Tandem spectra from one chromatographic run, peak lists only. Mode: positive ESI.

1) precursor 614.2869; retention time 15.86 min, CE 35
Peak m/z | Int.
595.659 | 100
590.522 | 84
485.141 | 62
568.025 | 53
587.014 | 50
499.307 | 26
287.260 | 25
487.731 | 25
570.963 | 22
257.267 | 17
420.203 | 16
577.962 | 16

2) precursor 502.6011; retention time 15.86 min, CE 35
Peak m/z | Int.
485.084 | 100
493.602 | 50
425.201 | 35
481.584 | 31
484.118 | 30
455.939 | 27
468.339 | 27
421.344 | 23
368.311 | 22
461.752 | 19
443.219 | 19
428.357 | 16
439.375 | 9
356.903 | 8

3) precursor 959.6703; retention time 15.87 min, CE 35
Peak m/z | Int.
760.583 | 100
941.728 | 34

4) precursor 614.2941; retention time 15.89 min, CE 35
Peak m/z | Int.
596.190 | 100
597.189 | 87
593.691 | 52
591.775 | 36
538.693 | 33
525.739 | 32
544.507 | 27
204.948 | 24
552.066 | 24
425.944 | 22
507.890 | 22
567.199 | 21
578.752 | 16
521.759 | 11

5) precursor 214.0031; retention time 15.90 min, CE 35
Peak m/z | Int.
172.908 | 100
196.045 | 19
158.014 | 13
127.011 | 4
170.922 | 3
177.179 | 3

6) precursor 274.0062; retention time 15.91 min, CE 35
Peak m/z | Int.
256.124 | 100
233.056 | 82
255.164 | 55
253.985 | 27
161.033 | 24
143.128 | 16
250.902 | 16
217.145 | 12
121.912 | 8
177.189 | 6
173.156 | 5
231.126 | 5
171.170 | 5
135.077 | 4

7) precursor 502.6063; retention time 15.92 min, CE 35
Peak m/z | Int.
484.991 | 100
456.941 | 46
458.688 | 41
489.724 | 37
373.998 | 25
483.981 | 24
460.126 | 21
474.142 | 15
410.428 | 11
409.441 | 11
462.431 | 9

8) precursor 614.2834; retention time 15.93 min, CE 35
Peak m/z | Int.
595.930 | 100
572.892 | 96
587.860 | 90
574.084 | 89
603.936 | 85
532.347 | 53
552.924 | 52
568.065 | 50
599.295 | 50
221.033 | 44
596.935 | 43
511.357 | 43
581.903 | 42
593.860 | 38

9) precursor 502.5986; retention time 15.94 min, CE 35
Peak m/z | Int.
484.992 | 100
446.974 | 97
485.658 | 90
457.878 | 74
428.300 | 71
493.657 | 48
474.824 | 44
462.090 | 37
466.896 | 32
461.039 | 27
293.078 | 26
486.923 | 20
475.831 | 16
341.228 | 15

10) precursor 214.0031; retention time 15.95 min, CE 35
Peak m/z | Int.
172.990 | 100
195.978 | 18
157.953 | 12
126.978 | 7
190.880 | 5
69.071 | 3
171.025 | 3
87.952 | 3
195.090 | 2

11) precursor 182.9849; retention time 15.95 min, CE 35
Peak m/z | Int.
141.879 | 100

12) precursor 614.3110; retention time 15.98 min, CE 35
Peak m/z | Int.
568.907 | 100
359.186 | 88
585.715 | 87
571.058 | 76
470.105 | 62
596.822 | 62
598.952 | 52
595.456 | 50
557.882 | 47
554.072 | 46
591.571 | 45
588.923 | 33
600.339 | 23
521.729 | 13

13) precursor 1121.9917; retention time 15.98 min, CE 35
Peak m/z | Int.
990.217 | 100
890.275 | 34
878.082 | 32
778.162 | 20
766.004 | 13
991.168 | 12
666.185 | 9
790.074 | 8
779.050 | 6
879.208 | 5
678.171 | 4
645.294 | 2
767.313 | 2
676.081 | 2

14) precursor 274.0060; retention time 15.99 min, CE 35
Peak m/z | Int.
255.910 | 100
232.945 | 64
255.211 | 59
258.913 | 32
217.057 | 31
230.095 | 26
187.157 | 21
159.136 | 19
183.876 | 15
238.202 | 9
228.258 | 9
202.204 | 9
119.075 | 8
189.801 | 8

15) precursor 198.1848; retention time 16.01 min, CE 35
Peak m/z | Int.
82.955 | 100
97.086 | 77
121.030 | 65
107.097 | 56
93.004 | 53
180.081 | 49
69.028 | 46
81.055 | 46
95.076 | 44
111.089 | 42
85.938 | 37
114.136 | 33
100.066 | 33
78.928 | 32

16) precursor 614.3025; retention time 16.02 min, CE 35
Peak m/z | Int.
595.965 | 100
567.794 | 58
596.718 | 40
607.344 | 32
577.413 | 23
568.791 | 15
411.314 | 12
552.120 | 10
572.609 | 9
543.520 | 8
584.564 | 6
578.617 | 5
495.551 | 5

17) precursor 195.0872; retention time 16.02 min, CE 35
Peak m/z | Int.
137.985 | 100
176.903 | 60
132.973 | 6
163.052 | 6
110.024 | 5
151.020 | 4
88.945 | 4
178.957 | 3

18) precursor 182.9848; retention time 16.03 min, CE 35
Peak m/z | Int.
141.866 | 100

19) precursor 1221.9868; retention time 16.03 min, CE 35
Peak m/z | Int.
1090.084 | 100
990.114 | 81
978.063 | 35
1091.046 | 18
878.212 | 18
778.160 | 16
890.127 | 15
865.923 | 14
990.951 | 11
879.306 | 10
766.349 | 9
746.315 | 7
1070.205 | 7
958.323 | 6

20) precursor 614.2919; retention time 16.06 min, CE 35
Peak m/z | Int.
595.824 | 100
577.860 | 98
604.453 | 53
345.246 | 48
593.284 | 47
552.677 | 27
590.157 | 17
267.270 | 14
287.144 | 12
568.572 | 10

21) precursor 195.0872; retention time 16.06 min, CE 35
Peak m/z | Int.
138.077 | 100
176.874 | 62
132.935 | 7
88.976 | 7
151.196 | 7
163.001 | 6
179.079 | 3
167.060 | 2

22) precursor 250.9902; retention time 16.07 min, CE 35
Peak m/z | Int.
233.001 | 100
210.007 | 35
208.968 | 24
175.002 | 18
180.909 | 13
223.117 | 9
117.065 | 8
195.039 | 8
226.935 | 7
137.027 | 7
99.046 | 6
136.139 | 6
173.971 | 5
215.227 | 5

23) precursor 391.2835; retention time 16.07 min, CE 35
Peak m/z | Int.
150.148 | 100
149.022 | 99
166.996 | 69
373.853 | 45
279.086 | 40
280.054 | 38
375.043 | 23
347.214 | 22
351.021 | 21
349.683 | 19
362.795 | 19
383.240 | 19
302.911 | 15
219.825 | 14

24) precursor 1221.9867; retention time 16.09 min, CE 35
Peak m/z | Int.
1090.192 | 100
990.154 | 54
978.061 | 21
878.206 | 20
778.126 | 11
979.384 | 8
890.142 | 8
879.097 | 8
1091.210 | 8
766.003 | 7
779.290 | 5
969.957 | 4
654.891 | 4
865.935 | 3

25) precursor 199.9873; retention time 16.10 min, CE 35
Peak m/z | Int.
158.976 | 100
181.981 | 12
110.905 | 4
112.031 | 2
122.091 | 2

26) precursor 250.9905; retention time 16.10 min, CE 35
Peak m/z | Int.
232.968 | 100
209.910 | 26
174.891 | 15
208.976 | 14
234.928 | 9
136.024 | 9
180.062 | 9
222.885 | 5
137.078 | 5
117.074 | 5
221.249 | 5
181.091 | 5
174.161 | 4
205.159 | 4

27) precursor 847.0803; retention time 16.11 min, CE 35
Peak m/z | Int.
801.190 | 100
811.121 | 48
771.893 | 32
821.737 | 32
823.518 | 24
829.072 | 13
827.217 | 11

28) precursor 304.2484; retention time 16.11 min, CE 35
Peak m/z | Int.
262.824 | 100
280.814 | 49
263.978 | 35
285.854 | 25
287.120 | 11
276.920 | 11
218.831 | 8
259.038 | 7
261.089 | 6
258.251 | 5
169.135 | 3
193.007 | 3
246.219 | 3
231.917 | 2

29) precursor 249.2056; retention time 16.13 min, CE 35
Peak m/z | Int.
231.005 | 100
114.903 | 88
175.004 | 40
193.121 | 35
202.991 | 20
205.121 | 17
220.837 | 15
101.103 | 15
224.807 | 9
208.934 | 7
204.104 | 7
208.084 | 7
176.949 | 7
163.064 | 5

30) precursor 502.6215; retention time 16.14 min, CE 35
Peak m/z | Int.
484.539 | 100
485.144 | 79
480.366 | 46
457.064 | 45
481.824 | 37
428.337 | 26
485.881 | 21
358.178 | 19
462.172 | 16
176.050 | 15
460.949 | 14
471.847 | 11
456.381 | 10
371.181 | 9

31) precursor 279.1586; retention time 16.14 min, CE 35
Peak m/z | Int.
204.910 | 100
237.813 | 34
149.020 | 34
261.053 | 19
166.912 | 12
251.177 | 8
201.108 | 4
232.888 | 3
266.944 | 3
222.995 | 3
264.165 | 2

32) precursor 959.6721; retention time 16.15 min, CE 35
Peak m/z | Int.
940.738 | 100
951.563 | 72
880.334 | 53
922.724 | 50
913.064 | 50

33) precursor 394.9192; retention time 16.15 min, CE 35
Peak m/z | Int.
353.937 | 100
335.271 | 38
348.838 | 16
201.029 | 16
338.942 | 13
366.872 | 12
348.229 | 10
377.338 | 9
350.101 | 9
334.232 | 9
327.392 | 8
350.764 | 8
265.981 | 8
219.942 | 7

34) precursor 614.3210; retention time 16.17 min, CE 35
Peak m/z | Int.
596.724 | 100
593.587 | 99
572.895 | 60
586.847 | 51
585.789 | 48
570.706 | 44
609.700 | 37
552.701 | 35
597.474 | 30
527.750 | 29
535.897 | 21
598.798 | 21
575.851 | 14
568.849 | 12

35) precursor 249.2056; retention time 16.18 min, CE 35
Peak m/z | Int.
172.936 | 100
115.015 | 28
231.015 | 24
116.980 | 11
221.034 | 10
174.925 | 9
209.053 | 6
100.918 | 6
207.977 | 6
193.050 | 5
203.083 | 5
204.887 | 3
161.137 | 2

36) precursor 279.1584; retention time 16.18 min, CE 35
Peak m/z | Int.
204.882 | 100
148.920 | 28
237.886 | 27
166.912 | 24
260.927 | 20
237.110 | 5
233.072 | 4
201.109 | 4
233.876 | 3
243.252 | 2
256.032 | 2

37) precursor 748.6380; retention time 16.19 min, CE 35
Peak m/z | Int.
712.783 | 100
740.711 | 100
731.546 | 89
687.840 | 86
730.614 | 53
283.039 | 48

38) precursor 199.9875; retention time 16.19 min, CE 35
Peak m/z | Int.
158.882 | 100
182.068 | 9
84.056 | 3
98.041 | 3
83.022 | 3
111.081 | 2
97.131 | 2

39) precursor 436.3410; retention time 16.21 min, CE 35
Peak m/z | Int.
391.117 | 100
149.036 | 4
417.943 | 4
395.255 | 2

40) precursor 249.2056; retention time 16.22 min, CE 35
Peak m/z | Int.
173.050 | 100
114.862 | 42
230.999 | 21
174.931 | 12
202.987 | 12
117.017 | 11
207.993 | 11
100.923 | 8
192.964 | 7
208.918 | 6
221.070 | 6
233.934 | 5
132.983 | 4
216.936 | 4

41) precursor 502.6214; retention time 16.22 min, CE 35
Peak m/z | Int.
483.780 | 100
456.181 | 86
442.991 | 72
485.754 | 64
427.902 | 52
493.532 | 41
484.818 | 33
265.157 | 24
474.917 | 22
488.205 | 18
276.197 | 17
466.788 | 9

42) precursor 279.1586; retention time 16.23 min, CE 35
Peak m/z | Int.
204.849 | 100
261.017 | 30
148.977 | 29
237.850 | 29
166.994 | 26
232.866 | 6
252.878 | 4
258.721 | 4
234.941 | 3
221.070 | 3
200.920 | 3
243.077 | 2
219.124 | 2
257.880 | 2

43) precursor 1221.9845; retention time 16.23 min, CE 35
Peak m/z | Int.
1090.082 | 100
990.019 | 48
878.149 | 27
978.123 | 23
778.225 | 19
890.186 | 18
879.122 | 11
766.163 | 7
991.226 | 7
1091.403 | 6
978.876 | 5
970.156 | 5
1108.411 | 5
1070.060 | 4

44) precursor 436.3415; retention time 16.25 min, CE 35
Peak m/z | Int.
391.207 | 100
148.938 | 5
418.026 | 4
394.883 | 3

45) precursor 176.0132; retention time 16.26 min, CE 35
Peak m/z | Int.
157.908 | 100
135.052 | 90
147.994 | 21
152.947 | 15
136.895 | 9
130.018 | 7
132.995 | 6
143.880 | 6
158.969 | 4
149.051 | 3
117.067 | 3

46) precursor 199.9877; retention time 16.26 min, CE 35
Peak m/z | Int.
158.939 | 100
181.970 | 9
111.019 | 4
98.037 | 2

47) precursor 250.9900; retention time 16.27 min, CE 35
Peak m/z | Int.
232.934 | 100
209.997 | 31
208.926 | 31
175.019 | 24
117.105 | 11
207.036 | 7
180.045 | 7
234.251 | 7
227.974 | 7
136.107 | 6
236.029 | 6
235.188 | 6
180.957 | 5
215.105 | 4

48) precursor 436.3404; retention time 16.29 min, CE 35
Peak m/z | Int.
391.034 | 100
390.397 | 11
418.229 | 3
149.078 | 2
279.105 | 2

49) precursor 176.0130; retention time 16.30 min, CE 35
Peak m/z | Int.
134.979 | 100
158.004 | 94
152.875 | 11
132.893 | 10
148.061 | 10
136.900 | 7
131.988 | 6
158.985 | 6
133.937 | 6
130.042 | 4
148.991 | 3
161.082 | 3

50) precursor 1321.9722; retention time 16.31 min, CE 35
Peak m/z | Int.
1090.102 | 100
1190.076 | 81
990.123 | 52
878.146 | 34
978.123 | 33
1077.850 | 20
958.211 | 12
766.029 | 9
1191.053 | 5
542.043 | 5
1070.093 | 5
666.308 | 5
984.138 | 4
979.182 | 4

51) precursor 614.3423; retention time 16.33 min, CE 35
Peak m/z | Int.
595.643 | 100
596.754 | 86
602.557 | 48
567.671 | 48
551.636 | 28
575.941 | 13
477.804 | 11
588.752 | 5

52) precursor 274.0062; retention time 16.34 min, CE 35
Peak m/z | Int.
232.991 | 100
203.110 | 45
163.193 | 39
230.226 | 21
213.055 | 17
253.232 | 16
261.826 | 15
200.128 | 14
177.111 | 9
246.148 | 8
163.970 | 7
251.010 | 7
228.264 | 7
208.978 | 6

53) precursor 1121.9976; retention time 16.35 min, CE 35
Peak m/z | Int.
990.097 | 100
890.146 | 36
878.176 | 34
777.965 | 16
991.199 | 16
879.235 | 12
665.775 | 11
765.975 | 10
790.232 | 10
970.237 | 5
767.282 | 4
779.208 | 4
658.070 | 3
891.551 | 2

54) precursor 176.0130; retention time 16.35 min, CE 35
Peak m/z | Int.
157.983 | 100
135.026 | 85
152.876 | 14
148.006 | 12
130.025 | 10
133.123 | 6
136.898 | 4
143.902 | 3

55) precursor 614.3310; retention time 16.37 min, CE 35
Peak m/z | Int.
591.657 | 100
595.999 | 90
494.465 | 67
571.763 | 44
498.090 | 40
452.961 | 37
468.935 | 28
572.607 | 24
544.002 | 22
600.109 | 22
596.749 | 21

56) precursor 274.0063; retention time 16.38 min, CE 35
Peak m/z | Int.
232.850 | 100
255.308 | 76
256.159 | 71
231.078 | 17
216.882 | 13
250.863 | 12
201.776 | 11
171.823 | 11
228.074 | 10
201.007 | 9
203.022 | 8
217.983 | 8
151.014 | 6
214.771 | 6

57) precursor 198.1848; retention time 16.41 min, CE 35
Peak m/z | Int.
83.019 | 100
96.933 | 100
121.088 | 62
94.954 | 56
106.948 | 55
92.980 | 47
69.055 | 41
81.024 | 41
128.134 | 37
111.073 | 37
100.042 | 35
114.036 | 33
180.006 | 32
156.914 | 29

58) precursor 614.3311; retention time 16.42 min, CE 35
Peak m/z | Int.
595.769 | 100
326.926 | 35
483.251 | 31
492.898 | 30
578.840 | 23
598.453 | 22
572.833 | 16
558.806 | 14
568.389 | 13
555.128 | 13
556.937 | 13
597.151 | 11
526.817 | 10
590.606 | 8

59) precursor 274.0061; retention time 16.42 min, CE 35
Peak m/z | Int.
232.971 | 100
215.080 | 40
195.137 | 34
245.173 | 29
250.814 | 29
145.092 | 25
198.973 | 24
154.121 | 20
240.954 | 20
257.027 | 18
223.845 | 17
227.091 | 16
189.021 | 15
229.098 | 14

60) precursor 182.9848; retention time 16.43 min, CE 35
Peak m/z | Int.
141.872 | 100
165.042 | 3

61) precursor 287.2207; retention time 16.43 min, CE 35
Peak m/z | Int.
269.072 | 100
246.004 | 71
268.338 | 67
225.111 | 39
191.194 | 31
231.083 | 30
244.964 | 29
251.246 | 27
223.199 | 26
269.933 | 23
254.965 | 21
199.237 | 19
259.178 | 18
92.865 | 16

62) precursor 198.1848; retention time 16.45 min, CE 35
Peak m/z | Int.
82.971 | 100
96.965 | 71
121.030 | 56
107.035 | 47
180.081 | 47
94.931 | 45
93.030 | 43
69.021 | 36
111.089 | 33
80.929 | 32
100.061 | 30
114.087 | 28
127.994 | 23
86.040 | 22

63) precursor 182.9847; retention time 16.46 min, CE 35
Peak m/z | Int.
141.938 | 100
165.058 | 3

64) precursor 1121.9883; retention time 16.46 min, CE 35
Peak m/z | Int.
990.176 | 100
890.320 | 28
778.191 | 20
878.139 | 18
790.214 | 12
991.138 | 12
666.243 | 9
970.302 | 8
766.313 | 7
889.695 | 6
678.520 | 5
870.315 | 5
1109.459 | 4
1111.402 | 4

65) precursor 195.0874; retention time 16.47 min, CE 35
Peak m/z | Int.
138.022 | 100
176.892 | 47
88.969 | 7
151.074 | 6
133.019 | 5
163.049 | 3
109.993 | 3

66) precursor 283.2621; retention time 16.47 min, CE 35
Peak m/z | Int.
265.057 | 100
247.311 | 53
266.984 | 23
242.080 | 20
135.117 | 18
241.181 | 15
95.064 | 15
133.120 | 15
122.999 | 10
177.023 | 9
121.162 | 7
213.041 | 7
149.115 | 6
249.906 | 6

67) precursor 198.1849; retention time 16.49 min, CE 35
Peak m/z | Int.
96.996 | 100
83.040 | 94
111.053 | 52
81.019 | 48
92.971 | 48
107.003 | 46
68.973 | 42
180.010 | 40
121.127 | 40
99.970 | 37
95.058 | 36
114.074 | 35
156.954 | 35
128.038 | 25

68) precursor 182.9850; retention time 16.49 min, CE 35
Peak m/z | Int.
141.879 | 100
164.992 | 3

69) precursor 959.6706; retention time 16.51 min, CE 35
Peak m/z | Int.
912.085 | 100
860.284 | 87
931.486 | 74
912.876 | 66
677.043 | 64
913.602 | 45
942.766 | 40

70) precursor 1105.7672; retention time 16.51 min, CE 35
Peak m/z | Int.
1091.857 | 100
1060.310 | 37
1070.546 | 34

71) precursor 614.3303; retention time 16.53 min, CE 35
Peak m/z | Int.
595.736 | 100
578.012 | 60
567.585 | 38
596.977 | 34
572.692 | 32
454.212 | 27
576.982 | 26
571.180 | 25
576.003 | 24
554.339 | 23
539.742 | 22
556.226 | 22
519.911 | 21
508.312 | 16

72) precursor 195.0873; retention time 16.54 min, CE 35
Peak m/z | Int.
138.088 | 100
176.973 | 41
150.982 | 6
163.152 | 4
133.087 | 3
110.069 | 3
153.901 | 3
88.992 | 2

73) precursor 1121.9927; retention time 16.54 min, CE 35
Peak m/z | Int.
990.099 | 100
890.291 | 34
878.167 | 20
778.209 | 17
766.199 | 8
789.975 | 8
991.093 | 8
879.112 | 7
779.054 | 6
971.202 | 4
667.071 | 3
891.249 | 3
1008.210 | 3

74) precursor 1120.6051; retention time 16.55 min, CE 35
Peak m/z | Int.
990.296 | 100
789.276 | 24
766.186 | 21
890.111 | 15
1102.110 | 9
1041.786 | 7

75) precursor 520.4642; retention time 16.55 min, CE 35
Peak m/z | Int.
478.854 | 100
495.940 | 73
476.756 | 66
477.968 | 55
501.858 | 55
500.931 | 54
371.177 | 45
476.121 | 42
450.870 | 40
474.815 | 13
503.111 | 12
479.995 | 10

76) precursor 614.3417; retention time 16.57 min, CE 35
Peak m/z | Int.
572.926 | 100
569.816 | 94
607.282 | 67
492.091 | 49
544.701 | 45
585.411 | 43
518.397 | 33
595.290 | 20
509.875 | 20
597.707 | 13

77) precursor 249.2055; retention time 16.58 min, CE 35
Peak m/z | Int.
172.981 | 100
115.042 | 39
230.937 | 28
207.920 | 9
193.052 | 7
175.092 | 7
203.107 | 6
208.901 | 4
100.992 | 4
191.113 | 4
135.104 | 3
223.044 | 2

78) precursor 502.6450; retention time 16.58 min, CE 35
Peak m/z | Int.
281.207 | 100
483.875 | 98
365.143 | 57
485.023 | 56
470.203 | 39
461.002 | 36
458.908 | 31
374.105 | 27
457.098 | 22
459.993 | 12
320.768 | 9
486.772 | 7

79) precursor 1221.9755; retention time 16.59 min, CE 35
Peak m/z | Int.
1090.087 | 100
990.163 | 47
878.139 | 18
890.197 | 16
978.248 | 13
766.118 | 10
778.307 | 7
1091.240 | 5
767.143 | 5
979.105 | 4
998.246 | 3
1070.202 | 3
879.218 | 3
654.211 | 3

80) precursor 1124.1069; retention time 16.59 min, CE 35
Peak m/z | Int.
991.120 | 100
891.670 | 43
679.011 | 32
791.345 | 19

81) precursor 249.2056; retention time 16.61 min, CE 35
Peak m/z | Int.
173.154 | 100
114.944 | 40
231.136 | 21
175.023 | 16
116.990 | 10
202.994 | 9
193.178 | 9
221.096 | 8
234.015 | 5
207.942 | 5
134.966 | 4
213.270 | 4
229.036 | 3
219.123 | 3

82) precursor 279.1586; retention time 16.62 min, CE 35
Peak m/z | Int.
204.824 | 100
149.039 | 29
167.016 | 28
261.028 | 22
223.035 | 5
201.059 | 3
236.173 | 2

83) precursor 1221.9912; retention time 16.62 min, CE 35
Peak m/z | Int.
1090.195 | 100
990.092 | 57
878.157 | 21
978.075 | 18
990.999 | 14
890.175 | 12
879.100 | 9
646.202 | 5
778.115 | 4
958.072 | 4
979.208 | 4
1070.218 | 4
1091.221 | 4
745.919 | 3

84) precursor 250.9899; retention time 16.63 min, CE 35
Peak m/z | Int.
232.978 | 100
210.056 | 30
174.999 | 19
209.017 | 13
135.984 | 9
227.188 | 8
117.018 | 7
173.998 | 6
223.025 | 5
193.174 | 4
235.930 | 4
137.060 | 4
181.150 | 4
97.073 | 3

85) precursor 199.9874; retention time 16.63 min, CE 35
Peak m/z | Int.
158.949 | 100
181.942 | 8
111.091 | 4
112.097 | 3
98.066 | 2

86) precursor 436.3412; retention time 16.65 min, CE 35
Peak m/z | Int.
391.154 | 100
390.373 | 13
394.848 | 5
149.022 | 5
417.927 | 3
419.000 | 3

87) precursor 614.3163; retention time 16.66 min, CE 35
Peak m/z | Int.
595.713 | 100
596.441 | 67
570.102 | 56
598.501 | 22
580.768 | 16
572.729 | 14
567.791 | 9
576.502 | 6
570.767 | 5

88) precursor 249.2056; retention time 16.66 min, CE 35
Peak m/z | Int.
172.994 | 100
231.056 | 37
114.854 | 34
116.951 | 19
203.130 | 11
174.834 | 7
208.016 | 7
101.014 | 7
193.113 | 6
202.124 | 4
208.802 | 3
247.033 | 3
205.000 | 3
188.842 | 3

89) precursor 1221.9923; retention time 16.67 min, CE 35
Peak m/z | Int.
1090.064 | 100
990.058 | 58
878.052 | 51
978.066 | 35
890.131 | 15
1091.239 | 10
1070.134 | 6
858.170 | 6
574.345 | 6
878.808 | 6
766.363 | 6
970.463 | 5
726.015 | 5
777.943 | 5

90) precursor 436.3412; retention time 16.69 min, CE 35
Peak m/z | Int.
391.180 | 100
418.067 | 6
148.983 | 4
279.158 | 2
395.206 | 2

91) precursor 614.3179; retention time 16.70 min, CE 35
Peak m/z | Int.
572.903 | 100
587.842 | 74
538.114 | 46
598.815 | 45
518.174 | 44
577.850 | 32
410.710 | 27
375.010 | 23
567.844 | 17
569.962 | 15
478.868 | 13
589.708 | 10
573.546 | 10

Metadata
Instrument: LTQ-FT (Thermo Fisher Scientific)
Run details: a blank or control run
Data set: LC-MS analysis of parsley
